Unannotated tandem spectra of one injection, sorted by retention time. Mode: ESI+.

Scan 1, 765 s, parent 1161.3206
1161.3212 : 100
1158.8499 : 2
310.2828 : 1
309.2817 : 8
307.2664 : 2

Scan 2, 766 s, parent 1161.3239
1161.3217 : 100
1159.3387 : 1
1158.8173 : 1
310.2871 : 2
309.2807 : 7
307.2640 : 2

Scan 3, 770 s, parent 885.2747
885.6092 : 75
885.2799 : 100
884.9410 : 54
884.2863 : 6

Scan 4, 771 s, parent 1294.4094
1294.4037 : 100
1292.8763 : 2
1292.3972 : 2
1291.9154 : 4
1291.4344 : 4
1290.8937 : 6
1290.3678 : 4
310.2820 : 4
309.2798 : 19

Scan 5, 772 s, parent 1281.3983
1281.3992 : 100
1278.9135 : 3
310.2840 : 4
309.2807 : 12
284.2655 : 3
283.2631 : 5

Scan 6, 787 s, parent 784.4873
784.4872 : 100
741.4511 : 2
514.4589 : 2
505.2489 : 3
504.2462 : 9
482.2639 : 3
440.2218 : 3
439.2245 : 8
325.2130 : 6
295.9044 : 2
185.9910 : 3
184.8885 : 2
184.0739 : 12
167.9778 : 4

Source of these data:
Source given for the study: food metagenome
Instrument: maXis
Study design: Food and beverage samples from Italy, including plants, insects, dairy and processed foods, were profiled by untargeted LC-MS/MS after ethanol-water extraction. The design is a survey of many food types, with no treatment groups.
Run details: method: C18 reverse phase, positive ESI, maXis Impact HD; extract: ethanol-water (19:1); material: cricket
Project: GFOP - Food - Italy - Italy plate2
